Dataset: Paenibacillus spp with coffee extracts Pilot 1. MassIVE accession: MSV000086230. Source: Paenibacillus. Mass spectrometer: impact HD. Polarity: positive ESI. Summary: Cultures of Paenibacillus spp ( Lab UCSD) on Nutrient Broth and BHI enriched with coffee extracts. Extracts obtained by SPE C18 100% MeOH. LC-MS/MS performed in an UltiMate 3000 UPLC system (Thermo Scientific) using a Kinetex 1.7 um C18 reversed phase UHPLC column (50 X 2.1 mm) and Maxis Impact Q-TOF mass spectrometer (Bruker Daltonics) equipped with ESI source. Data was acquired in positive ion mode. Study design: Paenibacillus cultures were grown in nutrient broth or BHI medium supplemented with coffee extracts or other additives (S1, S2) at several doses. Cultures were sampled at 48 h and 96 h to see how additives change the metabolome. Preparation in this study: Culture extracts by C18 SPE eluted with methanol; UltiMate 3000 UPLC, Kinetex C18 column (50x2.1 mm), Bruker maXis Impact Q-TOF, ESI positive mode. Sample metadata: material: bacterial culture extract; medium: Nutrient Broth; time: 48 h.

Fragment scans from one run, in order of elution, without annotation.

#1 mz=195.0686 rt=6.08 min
(70.031, 2),
(83.029, 5),
(98.031, 5),
(109.012, 6),
(110.043, 24),
(123.016, 18),
(124.086, 4),
(138.041, 100),
(139.046, 6),
(154.051, 5),
(195.068, 21)

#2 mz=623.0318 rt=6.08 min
(125.966, 4),
(269.925, 5),
(289.930, 6),
(290.916, 5),
(309.941, 4),
(311.938, 5),
(329.948, 6),
(331.943, 14),
(351.950, 12),
(353.943, 6),
(373.955, 5),
(393.963, 27),
(413.968, 16),
(415.967, 14),
(455.983, 22),
(457.977, 7),
(475.988, 23),
(477.986, 39),
(540.004, 100),
(541.002, 9),
(558.015, 34),
(623.031, 77)

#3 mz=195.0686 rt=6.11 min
(70.032, 5),
(83.029, 11),
(98.032, 6),
(109.011, 5),
(110.043, 31),
(123.016, 21),
(136.024, 2),
(138.042, 100),
(154.051, 3),
(195.068, 25)

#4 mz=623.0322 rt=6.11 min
(125.965, 6),
(245.922, 4),
(269.923, 5),
(287.935, 5),
(289.932, 8),
(290.915, 6),
(331.943, 16),
(333.939, 5),
(351.952, 10),
(393.963, 26),
(395.961, 4),
(413.970, 15),
(415.968, 14),
(455.983, 20),
(457.981, 7),
(475.991, 21),
(477.985, 41),
(478.981, 4),
(540.004, 100),
(541.003, 9),
(558.014, 31),
(623.031, 76)

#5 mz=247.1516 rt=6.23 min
(80.917, 5),
(83.030, 10),
(86.065, 6),
(107.031, 10),
(120.058, 9),
(124.061, 100),
(125.065, 9),
(148.063, 30),
(165.093, 6),
(184.871, 7)

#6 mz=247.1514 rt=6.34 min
(107.032, 13),
(120.055, 6),
(124.061, 100),
(125.063, 9),
(148.062, 38),
(149.064, 8),
(165.092, 5),
(184.865, 5)

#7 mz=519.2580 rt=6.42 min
(104.962, 9),
(123.089, 10),
(128.929, 7),
(184.870, 12),
(186.974, 3),
(228.969, 4),
(266.876, 4),
(302.942, 3),
(444.378, 8),
(445.387, 4),
(446.391, 5),
(479.273, 4),
(517.369, 5),
(517.465, 5),
(519.259, 100)

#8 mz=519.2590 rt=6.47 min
(64.941, 3),
(104.965, 4),
(123.091, 8),
(128.927, 3),
(184.871, 14),
(214.948, 3),
(228.967, 4),
(444.372, 8),
(446.389, 3),
(517.466, 3),
(519.259, 100)

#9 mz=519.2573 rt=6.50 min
(104.966, 3),
(123.091, 9),
(184.870, 11),
(444.374, 7),
(517.379, 3),
(519.258, 100)

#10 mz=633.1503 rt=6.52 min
(184.868, 5),
(195.074, 4),
(214.952, 9),
(223.049, 6),
(228.969, 5),
(301.043, 4),
(329.233, 7),
(355.059, 4),
(357.060, 4),
(633.149, 100)

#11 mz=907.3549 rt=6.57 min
(515.193, 1),
(907.354, 100)

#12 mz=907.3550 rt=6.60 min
(515.193, 1),
(907.355, 100)

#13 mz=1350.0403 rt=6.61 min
(907.355, 100),
(908.360, 55),
(909.363, 16),
(910.365, 4)

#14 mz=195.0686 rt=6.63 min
(69.011, 3),
(70.032, 5),
(83.026, 6),
(98.030, 6),
(109.013, 4),
(110.043, 26),
(123.016, 20),
(124.085, 3),
(138.042, 100),
(139.044, 5),
(141.116, 3),
(154.052, 4),
(195.070, 29)

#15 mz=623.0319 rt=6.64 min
(125.966, 5),
(269.923, 7),
(289.930, 6),
(331.942, 12),
(333.941, 6),
(351.953, 11),
(353.948, 11),
(373.956, 5),
(391.969, 5),
(393.964, 26),
(413.971, 18),
(415.968, 15),
(455.984, 24),
(457.978, 7),
(475.992, 24),
(477.984, 41),
(540.005, 100),
(541.004, 8),
(558.014, 33),
(620.410, 5),
(620.914, 7),
(623.033, 84)

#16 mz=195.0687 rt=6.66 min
(69.011, 2),
(70.033, 3),
(83.029, 5),
(109.010, 6),
(110.044, 24),
(111.028, 2),
(111.047, 3),
(123.016, 21),
(138.042, 100),
(139.045, 3),
(195.068, 26)

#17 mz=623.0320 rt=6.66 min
(269.921, 6),
(289.932, 5),
(290.914, 5),
(291.926, 5),
(309.943, 5),
(311.937, 5),
(331.945, 14),
(333.937, 5),
(351.952, 8),
(373.955, 5),
(391.969, 5),
(393.963, 23),
(413.970, 16),
(415.967, 13),
(455.984, 21),
(457.978, 6),
(475.991, 23),
(477.986, 37),
(540.004, 100),
(541.007, 10),
(558.014, 31),
(623.031, 68)

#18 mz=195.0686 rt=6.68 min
(83.028, 4),
(98.031, 3),
(109.011, 3),
(110.044, 22),
(111.027, 4),
(123.016, 14),
(138.041, 100),
(139.043, 3),
(195.068, 19)

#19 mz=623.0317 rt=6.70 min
(125.965, 7),
(269.923, 4),
(274.922, 5),
(289.931, 11),
(290.914, 5),
(311.936, 5),
(331.944, 15),
(333.941, 6),
(351.950, 9),
(353.943, 7),
(393.964, 27),
(395.959, 4),
(413.970, 17),
(415.966, 11),
(455.981, 20),
(457.976, 6),
(475.991, 21),
(477.985, 40),
(540.004, 100),
(541.010, 9),
(558.014, 31),
(623.032, 68)

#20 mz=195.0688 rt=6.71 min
(83.028, 8),
(98.031, 3),
(109.013, 3),
(110.043, 34),
(122.009, 2),
(123.016, 17),
(136.025, 2),
(138.042, 100),
(139.046, 3),
(195.069, 24)

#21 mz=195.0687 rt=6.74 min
(83.029, 5),
(109.012, 6),
(110.043, 28),
(111.027, 2),
(123.016, 21),
(138.042, 100),
(154.051, 3),
(195.069, 28)

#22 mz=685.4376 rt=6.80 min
(123.016, 1),
(163.985, 1),
(176.047, 1),
(184.869, 2),
(195.068, 1),
(200.934, 1),
(214.950, 1),
(228.964, 1),
(240.954, 1),
(421.140, 1),
(519.261, 3),
(520.253, 1),
(523.470, 1),
(643.430, 1),
(683.430, 1),
(683.485, 1),
(685.436, 100)

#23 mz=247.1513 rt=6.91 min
(83.029, 7),
(107.031, 12),
(124.060, 100),
(125.063, 4),
(148.062, 31),
(165.094, 7),
(184.871, 3)

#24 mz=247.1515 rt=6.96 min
(82.913, 2),
(83.029, 4),
(98.030, 3),
(104.963, 3),
(107.032, 14),
(124.060, 100),
(125.064, 6),
(148.063, 25),
(149.066, 4),
(165.091, 7),
(177.049, 3)

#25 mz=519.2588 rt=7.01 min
(104.962, 5),
(123.089, 2),
(172.957, 3),
(184.869, 12),
(186.976, 3),
(195.068, 2),
(228.968, 2),
(444.372, 3),
(516.412, 2),
(516.443, 2),
(517.298, 2),
(517.367, 2),
(517.463, 2),
(519.257, 100)

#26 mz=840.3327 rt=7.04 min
(214.946, 7),
(228.967, 9),
(240.951, 8),
(254.969, 6),
(380.236, 5),
(438.277, 6),
(493.314, 7),
(532.348, 5),
(532.688, 8),
(551.705, 8),
(612.923, 6),
(686.445, 15),
(699.477, 8),
(825.580, 15),
(825.822, 30),
(826.050, 11),
(826.321, 10),
(826.820, 6),
(836.591, 7),
(837.353, 8),
(837.573, 6),
(840.333, 100)

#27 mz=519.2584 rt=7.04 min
(90.947, 3),
(104.964, 4),
(123.090, 2),
(137.039, 2),
(172.958, 2),
(184.868, 10),
(185.870, 2),
(186.978, 6),
(240.953, 2),
(284.805, 2),
(371.153, 2),
(446.390, 2),
(447.399, 2),
(517.376, 3),
(517.466, 2),
(519.258, 100)

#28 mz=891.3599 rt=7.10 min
(90.944, 1),
(158.943, 1),
(226.939, 1),
(228.974, 1),
(415.136, 6),
(416.145, 1),
(499.198, 1),
(854.604, 1),
(854.827, 1),
(887.863, 1),
(891.360, 100)

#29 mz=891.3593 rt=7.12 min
(415.137, 5),
(416.139, 2),
(417.142, 1),
(499.198, 1),
(855.095, 1),
(891.359, 100)

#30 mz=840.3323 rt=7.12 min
(214.950, 6),
(228.966, 9),
(409.256, 12),
(415.929, 10),
(435.279, 7),
(473.971, 9),
(493.319, 6),
(532.357, 6),
(687.445, 6),
(728.494, 6),
(796.550, 7),
(822.565, 6),
(825.580, 23),
(825.826, 33),
(826.069, 23),
(826.320, 15),
(826.554, 9),
(829.834, 6),
(837.079, 11),
(837.329, 11),
(837.444, 9),
(840.330, 100)

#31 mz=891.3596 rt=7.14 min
(415.136, 6),
(416.141, 1),
(499.198, 1),
(891.359, 100)

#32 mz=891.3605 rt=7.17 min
(240.952, 1),
(415.136, 6),
(416.139, 2),
(499.199, 1),
(825.822, 1),
(826.076, 1),
(852.080, 1),
(855.098, 1),
(855.835, 1),
(887.616, 1),
(887.876, 1),
(888.111, 1),
(888.368, 1),
(888.627, 1),
(891.361, 100)

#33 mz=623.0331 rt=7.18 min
(104.965, 14),
(125.966, 7),
(172.956, 10),
(184.870, 18),
(186.975, 14),
(254.966, 10),
(287.936, 11),
(331.942, 18),
(351.948, 13),
(373.955, 9),
(393.965, 44),
(413.967, 23),
(415.965, 13),
(455.984, 26),
(457.976, 8),
(475.991, 23),
(477.985, 43),
(540.001, 98),
(541.008, 13),
(558.016, 40),
(621.427, 9),
(623.032, 100)

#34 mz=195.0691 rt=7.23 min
(83.029, 12),
(109.010, 7),
(110.043, 29),
(123.017, 14),
(138.042, 100),
(149.084, 4),
(195.070, 20)

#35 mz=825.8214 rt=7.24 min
(172.960, 7),
(184.869, 11),
(214.950, 11),
(228.970, 7),
(240.947, 8),
(254.968, 7),
(493.315, 8),
(496.324, 7),
(522.672, 6),
(685.440, 10),
(686.440, 36),
(699.482, 6),
(758.026, 6),
(811.058, 7),
(811.317, 11),
(811.573, 9),
(811.827, 12),
(812.536, 7),
(822.315, 12),
(822.564, 28),
(822.828, 9),
(825.823, 100)

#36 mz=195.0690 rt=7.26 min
(83.030, 7),
(98.030, 4),
(109.013, 6),
(110.044, 35),
(123.015, 14),
(138.042, 100),
(139.046, 6),
(195.068, 28)

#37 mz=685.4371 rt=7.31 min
(104.962, 1),
(172.958, 1),
(186.978, 1),
(214.951, 1),
(228.969, 1),
(519.266, 1),
(520.264, 1),
(685.437, 100)

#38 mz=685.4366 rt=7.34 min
(104.963, 1),
(172.959, 1),
(176.046, 1),
(184.869, 1),
(186.974, 1),
(214.952, 1),
(228.968, 1),
(240.949, 1),
(353.877, 1),
(519.261, 2),
(683.385, 1),
(683.428, 1),
(685.436, 100)

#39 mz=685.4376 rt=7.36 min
(186.975, 1),
(214.949, 1),
(240.954, 1),
(254.967, 1),
(519.261, 2),
(683.417, 1),
(685.437, 100)

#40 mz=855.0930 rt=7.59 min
(811.066, 22),
(811.316, 16),
(811.564, 13),
(811.812, 14),
(812.063, 10),
(825.823, 13),
(826.070, 18),
(840.085, 69),
(840.333, 99),
(840.581, 100),
(840.835, 96),
(841.088, 39),
(841.326, 13),
(841.583, 10),
(851.083, 12),
(851.338, 56),
(851.588, 90),
(851.840, 65),
(852.097, 20),
(852.347, 17),
(853.476, 10),
(855.092, 79)

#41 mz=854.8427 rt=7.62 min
(811.312, 14),
(811.565, 15),
(811.823, 9),
(812.058, 9),
(812.309, 8),
(825.830, 12),
(826.080, 7),
(839.835, 5),
(840.083, 45),
(840.331, 100),
(840.582, 86),
(840.833, 55),
(841.088, 31),
(841.340, 12),
(851.092, 24),
(851.341, 44),
(851.588, 79),
(851.844, 32),
(852.088, 41),
(852.341, 13),
(852.594, 9),
(854.842, 81)

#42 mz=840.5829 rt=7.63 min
(254.969, 4),
(454.959, 4),
(473.979, 4),
(493.326, 4),
(532.021, 3),
(551.702, 5),
(641.437, 5),
(641.935, 3),
(687.433, 4),
(811.809, 4),
(822.568, 4),
(825.566, 12),
(825.819, 29),
(826.071, 24),
(826.322, 15),
(826.579, 14),
(827.078, 4),
(836.838, 4),
(837.329, 4),
(837.567, 5),
(837.759, 4),
(840.582, 100)

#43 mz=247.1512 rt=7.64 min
(66.001, 3),
(83.028, 5),
(107.032, 7),
(124.061, 100),
(125.063, 5),
(148.064, 31),
(165.092, 11)

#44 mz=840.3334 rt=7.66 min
(380.238, 4),
(493.324, 5),
(512.673, 4),
(551.371, 5),
(612.411, 6),
(686.440, 7),
(758.030, 4),
(811.556, 7),
(822.571, 4),
(825.570, 18),
(825.822, 27),
(826.072, 25),
(826.171, 4),
(826.327, 15),
(826.577, 12),
(826.824, 6),
(836.829, 6),
(837.080, 7),
(837.336, 4),
(837.568, 5),
(838.765, 4),
(840.332, 100)

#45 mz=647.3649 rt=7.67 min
(104.963, 4),
(158.941, 2),
(172.960, 7),
(176.046, 3),
(176.999, 2),
(184.869, 4),
(186.975, 7),
(200.935, 2),
(214.950, 4),
(240.950, 2),
(254.970, 3),
(519.256, 2),
(647.364, 100)

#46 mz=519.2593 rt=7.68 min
(90.949, 4),
(104.963, 12),
(158.944, 2),
(162.976, 2),
(166.987, 2),
(172.960, 4),
(176.044, 2),
(184.869, 4),
(186.976, 3),
(197.058, 2),
(200.937, 2),
(240.951, 3),
(516.457, 3),
(517.258, 2),
(517.369, 5),
(517.464, 5),
(519.258, 100)

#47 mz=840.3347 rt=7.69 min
(435.281, 3),
(454.964, 3),
(473.975, 4),
(474.314, 3),
(493.317, 4),
(525.350, 3),
(554.373, 4),
(612.415, 3),
(686.438, 7),
(687.448, 5),
(728.504, 3),
(797.055, 3),
(811.058, 3),
(825.569, 14),
(825.821, 21),
(826.069, 22),
(826.322, 14),
(826.575, 9),
(836.825, 4),
(837.079, 6),
(837.578, 4),
(840.335, 100)

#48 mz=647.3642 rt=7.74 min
(104.962, 1),
(158.940, 1),
(172.958, 1),
(176.047, 2),
(176.995, 1),
(184.868, 1),
(186.974, 3),
(200.934, 1),
(209.928, 1),
(214.950, 2),
(228.967, 1),
(240.952, 2),
(254.965, 2),
(266.877, 1),
(268.986, 1),
(608.421, 4),
(609.417, 1),
(645.356, 1),
(645.424, 1),
(645.547, 1),
(647.363, 100)

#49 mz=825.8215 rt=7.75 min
(172.957, 8),
(214.949, 6),
(240.951, 8),
(254.973, 7),
(409.252, 7),
(415.934, 6),
(493.661, 7),
(686.440, 32),
(687.433, 9),
(808.740, 6),
(811.062, 12),
(811.315, 32),
(811.564, 22),
(811.810, 22),
(812.068, 15),
(812.316, 8),
(822.070, 21),
(822.313, 14),
(822.565, 18),
(822.820, 8),
(823.369, 8),
(825.821, 100)

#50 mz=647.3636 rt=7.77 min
(90.946, 3),
(104.963, 7),
(132.960, 8),
(172.959, 5),
(176.043, 3),
(184.869, 2),
(186.976, 8),
(205.030, 2),
(214.950, 4),
(221.960, 2),
(226.935, 4),
(240.951, 4),
(367.157, 2),
(608.418, 14),
(609.430, 5),
(645.496, 3),
(647.363, 100)

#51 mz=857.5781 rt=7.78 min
(811.056, 11),
(811.304, 12),
(811.562, 8),
(811.809, 9),
(825.572, 7),
(825.828, 15),
(826.071, 9),
(826.323, 9),
(826.566, 6),
(836.822, 6),
(840.081, 50),
(840.331, 87),
(840.582, 84),
(840.836, 74),
(841.080, 27),
(841.331, 28),
(854.593, 44),
(854.842, 94),
(855.091, 100),
(855.347, 59),
(855.593, 35),
(855.850, 15)

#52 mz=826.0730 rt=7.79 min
(172.960, 4),
(240.951, 11),
(254.967, 7),
(435.276, 5),
(438.283, 8),
(473.973, 5),
(474.312, 5),
(513.010, 6),
(685.437, 6),
(686.439, 22),
(687.446, 10),
(793.344, 5),
(811.055, 10),
(811.308, 22),
(811.561, 19),
(811.815, 24),
(812.070, 8),
(822.322, 8),
(822.575, 9),
(822.822, 10),
(823.065, 9),
(826.074, 100)

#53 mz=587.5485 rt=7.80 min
(104.964, 7),
(107.940, 2),
(158.942, 2),
(162.978, 1),
(172.959, 3),
(175.012, 3),
(176.045, 2),
(176.995, 1),
(184.866, 2),
(186.975, 3),
(240.949, 1),
(519.257, 32),
(520.263, 14),
(521.265, 2),
(584.328, 1),
(585.372, 1),
(585.440, 2),
(585.525, 5),
(587.548, 100)

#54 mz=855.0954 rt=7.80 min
(214.953, 9),
(811.061, 12),
(811.311, 20),
(811.564, 29),
(811.809, 23),
(825.819, 20),
(826.324, 13),
(840.085, 65),
(840.335, 100),
(840.581, 97),
(840.833, 99),
(841.090, 40),
(841.327, 24),
(841.580, 13),
(851.082, 14),
(851.341, 68),
(851.586, 87),
(851.845, 56),
(852.089, 30),
(852.349, 11),
(852.574, 11),
(855.097, 97)

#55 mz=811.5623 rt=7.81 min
(104.963, 8),
(172.957, 7),
(186.978, 7),
(214.949, 6),
(226.934, 9),
(240.952, 7),
(254.963, 9),
(409.929, 7),
(415.926, 7),
(486.967, 6),
(493.324, 8),
(532.354, 6),
(699.483, 7),
(728.491, 7),
(782.537, 6),
(796.556, 10),
(797.056, 8),
(808.162, 8),
(808.547, 11),
(809.451, 10),
(809.539, 7),
(811.563, 100)

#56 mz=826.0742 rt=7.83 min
(172.959, 9),
(214.953, 7),
(228.967, 6),
(380.240, 5),
(612.416, 6),
(685.442, 4),
(686.439, 23),
(687.452, 6),
(757.519, 5),
(788.137, 5),
(792.949, 4),
(808.760, 4),
(811.060, 9),
(811.311, 28),
(811.565, 14),
(811.814, 15),
(812.058, 10),
(822.318, 11),
(822.579, 7),
(822.820, 7),
(823.579, 6),
(826.070, 100)

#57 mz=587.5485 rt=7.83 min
(90.946, 2),
(104.964, 9),
(172.957, 6),
(175.012, 2),
(176.046, 2),
(184.869, 3),
(186.977, 5),
(214.951, 3),
(240.951, 2),
(474.308, 3),
(519.258, 33),
(520.264, 16),
(521.268, 4),
(585.445, 4),
(585.523, 3),
(587.549, 100)

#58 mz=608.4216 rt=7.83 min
(90.946, 3),
(104.963, 5),
(118.947, 1),
(123.015, 2),
(158.942, 2),
(172.960, 4),
(176.044, 2),
(176.994, 1),
(186.976, 5),
(200.931, 2),
(228.965, 3),
(240.952, 4),
(254.969, 5),
(268.982, 2),
(323.158, 2),
(608.421, 100)

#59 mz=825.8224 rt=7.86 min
(172.961, 10),
(176.992, 5),
(228.971, 5),
(240.954, 8),
(254.973, 9),
(409.256, 6),
(467.306, 8),
(583.895, 5),
(685.431, 8),
(686.439, 24),
(687.443, 7),
(796.531, 5),
(811.055, 18),
(811.312, 26),
(811.566, 23),
(811.819, 15),
(812.059, 5),
(822.071, 9),
(822.325, 17),
(822.567, 24),
(822.811, 12),
(825.820, 100)

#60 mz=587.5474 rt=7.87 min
(104.964, 7),
(172.959, 3),
(175.014, 1),
(176.048, 2),
(176.995, 2),
(184.869, 3),
(186.976, 4),
(214.952, 2),
(289.130, 1),
(418.237, 2),
(474.302, 5),
(519.259, 36),
(520.259, 16),
(521.264, 3),
(585.446, 3),
(585.521, 3),
(587.547, 100)

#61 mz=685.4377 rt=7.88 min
(172.958, 1),
(186.976, 1),
(214.951, 1),
(240.948, 1),
(519.267, 1),
(647.366, 1),
(685.437, 100)

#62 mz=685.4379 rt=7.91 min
(104.966, 1),
(186.975, 1),
(240.949, 1),
(519.261, 1),
(682.426, 1),
(683.425, 1),
(685.437, 100)

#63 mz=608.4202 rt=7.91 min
(64.945, 4),
(104.964, 14),
(128.928, 4),
(172.961, 14),
(175.017, 3),
(176.044, 5),
(186.976, 13),
(226.936, 4),
(228.967, 4),
(240.954, 7),
(254.971, 12),
(268.985, 4),
(323.158, 3),
(531.484, 4),
(605.427, 5),
(608.421, 100)
